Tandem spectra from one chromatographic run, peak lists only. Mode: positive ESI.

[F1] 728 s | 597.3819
msms = [(222.101, 12), (227.148, 12), (313.118, 13), (333.242, 11), (365.034, 19), (384.208, 11), (385.219, 17), (404.219, 9), (405.233, 11), (429.293, 9), (435.250, 13), (443.149, 13), (452.415, 21), (471.378, 25), (476.249, 12), (483.505, 10), (491.425, 9), (502.345, 8), (504.959, 37), (512.363, 15), (531.288, 16), (541.248, 41), (554.426, 34), (559.170, 10), (567.207, 16), (569.472, 11), (570.420, 20), (579.438, 100)]

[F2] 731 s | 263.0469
msms = [(123.033, 5), (135.047, 8), (145.094, 3), (160.081, 4), (165.112, 4), (173.140, 3), (189.166, 4), (193.100, 7), (217.188, 17), (219.162, 7), (220.967, 6), (226.962, 6), (245.224, 100)]

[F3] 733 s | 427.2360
msms = [(129.078, 11), (140.999, 3), (269.284, 100), (287.195, 23), (367.159, 3), (409.224, 9), (410.352, 4)]

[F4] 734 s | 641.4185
msms = [(253.175, 7), (283.194, 9), (371.185, 15), (391.247, 7), (426.854, 10), (460.969, 9), (501.198, 8), (516.241, 21), (523.536, 10), (543.410, 25), (545.431, 8), (551.232, 7), (556.219, 59), (567.611, 8), (578.244, 16), (581.187, 41), (582.296, 8), (583.361, 12), (584.349, 16), (585.312, 35), (596.553, 7), (598.048, 9), (606.142, 10), (614.624, 21), (623.222, 100), (624.281, 16), (632.430, 16), (635.710, 17)]

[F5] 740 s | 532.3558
msms = [(195.025, 3), (431.253, 23), (487.339, 100), (514.447, 5), (515.453, 74)]

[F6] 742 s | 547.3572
msms = [(486.381, 3), (487.358, 24), (488.136, 4), (503.009, 5), (529.395, 13), (530.427, 100), (538.358, 15), (539.058, 8)]

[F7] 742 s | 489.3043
msms = [(116.089, 4), (164.921, 5), (197.977, 3), (207.040, 4), (319.110, 8), (320.112, 18), (321.115, 22), (375.171, 8), (376.175, 55), (377.177, 100), (417.062, 3), (418.994, 4), (433.239, 7)]

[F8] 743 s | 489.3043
msms = [(376.044, 4), (377.253, 10), (429.131, 6), (431.270, 7), (432.299, 29), (433.244, 100), (445.909, 3), (457.376, 3), (471.304, 13), (472.393, 16), (481.054, 4)]

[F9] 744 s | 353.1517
msms = [(105.034, 35), (131.049, 17), (177.074, 4), (201.837, 4), (233.094, 60), (238.839, 4), (249.094, 4), (249.203, 3), (260.238, 4), (309.071, 4), (330.920, 29), (353.150, 100)]

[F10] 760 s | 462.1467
msms = [(118.859, 37), (120.866, 34), (121.833, 37), (128.953, 48), (141.091, 52), (153.953, 35), (320.694, 40), (359.025, 100), (429.851, 35)]

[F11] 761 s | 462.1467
msms = [(112.999, 4), (204.937, 4), (223.161, 9), (257.056, 5), (297.077, 11), (302.831, 4), (330.160, 6), (341.305, 6), (342.347, 4), (352.720, 6), (370.155, 4), (376.898, 10), (391.092, 5), (402.229, 16), (403.171, 7), (404.104, 6), (405.251, 5), (417.214, 8), (418.122, 14), (419.089, 10), (423.984, 4), (426.133, 6), (427.170, 4), (430.117, 6), (434.877, 6), (443.347, 13), (444.178, 61), (445.143, 100)]

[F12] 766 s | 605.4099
msms = [(265.162, 14), (267.326, 5), (321.279, 6), (325.372, 3), (363.444, 4), (443.412, 3), (458.293, 3), (509.311, 9), (520.192, 7), (531.263, 8), (545.258, 20), (546.367, 26), (547.349, 100), (561.233, 9), (570.432, 4), (587.363, 22), (588.229, 7), (595.979, 5)]

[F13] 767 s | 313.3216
msms = [(91.042, 2), (111.010, 4), (123.079, 2), (129.056, 6), (142.163, 20), (147.108, 3), (149.019, 4), (159.135, 2), (172.173, 12), (183.033, 6), (193.126, 6), (201.111, 4), (205.095, 9), (207.209, 5), (215.240, 2), (217.164, 4), (228.124, 1), (235.195, 2), (239.155, 4), (241.194, 3), (253.164, 6), (257.230, 7), (259.272, 2), (267.195, 2), (281.237, 2), (295.220, 30), (296.283, 2), (313.326, 100)]

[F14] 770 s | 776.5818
msms = [(184.059, 10), (395.103, 3), (510.219, 4), (587.538, 3), (591.541, 100), (640.307, 4), (650.439, 4), (662.193, 3), (691.337, 5), (716.216, 6), (720.546, 4), (725.682, 9), (732.443, 4), (747.029, 4), (758.340, 6), (759.619, 33), (767.400, 6)]

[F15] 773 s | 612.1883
msms = [(124.966, 6), (149.045, 22), (217.903, 6), (221.084, 34), (223.051, 21), (223.080, 10), (239.092, 7), (271.203, 8), (279.114, 61), (283.051, 10), (285.009, 19), (287.007, 22), (299.060, 14), (300.063, 6), (301.058, 15), (323.664, 6), (335.176, 8), (355.069, 58), (356.070, 31), (357.068, 100), (380.191, 5), (402.985, 10), (417.037, 13), (482.758, 5), (483.032, 8), (539.099, 25), (584.025, 6), (595.159, 18)]

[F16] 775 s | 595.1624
msms = [(223.013, 4), (271.168, 13), (279.094, 16), (282.898, 4), (335.146, 53), (389.080, 7), (407.155, 5), (415.213, 36), (457.391, 12), (483.026, 16), (509.180, 5), (535.241, 5), (539.122, 100), (540.128, 5), (565.182, 28), (566.222, 18), (576.439, 4), (577.331, 12), (578.308, 4)]

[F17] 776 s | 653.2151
msms = [(203.183, 10), (440.188, 10), (464.038, 11), (465.411, 11), (480.433, 12), (485.362, 12), (504.442, 11), (517.329, 13), (521.484, 15), (527.349, 11), (531.376, 10), (541.248, 9), (544.226, 11), (550.657, 25), (568.273, 16), (576.361, 14), (577.363, 11), (591.714, 23), (593.164, 48), (594.226, 11), (597.297, 33), (608.900, 26), (609.771, 10), (621.386, 13), (634.674, 32), (635.450, 100), (636.439, 46), (641.621, 16)]

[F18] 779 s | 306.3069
msms = [(152.180, 5), (153.154, 5), (163.133, 4), (200.248, 12), (201.071, 10), (203.947, 5), (214.219, 20), (220.905, 16), (221.814, 5), (229.075, 11), (231.104, 21), (234.128, 5), (237.119, 5), (246.259, 17), (250.193, 10), (250.876, 7), (260.128, 17), (263.161, 28), (265.059, 43), (271.251, 11), (274.234, 5), (278.157, 9), (278.758, 7), (285.120, 14), (288.309, 100), (289.156, 24), (290.236, 8), (291.988, 7)]

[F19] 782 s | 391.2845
msms = [(113.054, 24), (148.945, 76), (166.988, 19), (261.066, 23), (279.078, 100), (373.231, 6)]

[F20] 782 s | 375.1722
msms = [(263.047, 100), (319.109, 89), (375.172, 21)]

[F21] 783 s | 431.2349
msms = [(98.984, 100), (208.953, 31), (210.950, 18), (319.109, 10), (320.920, 5), (375.171, 32)]

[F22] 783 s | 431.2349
msms = [(208.910, 6), (318.939, 26), (320.941, 55), (375.172, 100), (413.186, 3)]

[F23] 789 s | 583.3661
msms = [(464.767, 8), (469.437, 9), (473.270, 14), (479.135, 9), (482.182, 8), (497.572, 25), (498.480, 12), (499.125, 17), (507.824, 10), (523.332, 34), (524.167, 11), (525.379, 85), (526.223, 12), (527.360, 9), (528.234, 11), (531.415, 10), (539.330, 18), (541.025, 11), (545.349, 11), (548.955, 8), (551.955, 8), (553.595, 8), (554.228, 10), (565.354, 100), (566.496, 55), (568.738, 17), (574.493, 12), (575.198, 7)]

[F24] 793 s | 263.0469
msms = [(109.110, 6), (135.124, 9), (149.177, 11), (161.113, 4), (163.211, 12), (167.058, 4), (179.174, 3), (189.191, 3), (193.171, 4), (207.202, 4), (235.218, 5), (245.223, 100), (255.002, 4)]

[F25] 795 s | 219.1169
msms = [(91.097, 100), (109.088, 6), (123.088, 5), (141.079, 59), (145.134, 4), (175.131, 3), (201.100, 40), (202.214, 3)]

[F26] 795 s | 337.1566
msms = [(91.054, 7), (93.976, 5), (95.085, 8), (96.969, 5), (105.033, 12), (109.101, 7), (123.116, 8), (129.071, 6), (142.910, 7), (145.065, 15), (157.102, 10), (162.953, 5), (163.075, 10), (217.865, 5), (224.769, 6), (232.782, 5), (337.155, 100)]

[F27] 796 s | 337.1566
msms = [(139.122, 7), (163.131, 11), (169.083, 7), (175.064, 9), (209.177, 11), (231.204, 13), (237.120, 6), (251.030, 16), (253.121, 13), (258.916, 8), (283.232, 7), (291.270, 4), (293.933, 8), (295.185, 8), (301.193, 14), (319.104, 100), (320.099, 17)]

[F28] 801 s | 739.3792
msms = [(337.127, 23), (369.330, 22), (384.197, 19), (455.231, 38), (514.153, 75), (515.659, 32), (531.361, 52), (565.765, 23), (592.337, 50), (610.716, 27), (611.492, 15), (619.195, 80), (640.644, 26), (641.548, 98), (657.231, 30), (679.380, 62), (683.457, 100), (692.804, 29), (695.311, 78), (717.199, 30), (720.432, 13), (722.425, 93), (731.012, 95), (734.155, 21)]

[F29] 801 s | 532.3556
msms = [(195.003, 4), (375.171, 45), (376.175, 100), (431.233, 25), (432.237, 90), (477.125, 13), (487.297, 4), (488.300, 36)]

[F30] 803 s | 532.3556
msms = [(376.274, 3), (431.313, 5), (432.307, 15), (487.341, 11), (488.337, 100), (515.328, 5)]

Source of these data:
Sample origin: Homo sapiens
Instrument: LTQ Orbitrap Velos
Preparation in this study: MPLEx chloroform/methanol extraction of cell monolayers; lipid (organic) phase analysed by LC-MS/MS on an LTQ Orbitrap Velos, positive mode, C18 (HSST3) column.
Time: 48 h
Treatment: mock infection
Extract: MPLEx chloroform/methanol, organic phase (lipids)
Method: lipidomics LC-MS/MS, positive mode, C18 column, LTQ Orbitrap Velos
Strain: Calu-3
Material: cultured lung cells, lipid extract
Project: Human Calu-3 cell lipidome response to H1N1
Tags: omics, lipidomics, H7N9
MassIVE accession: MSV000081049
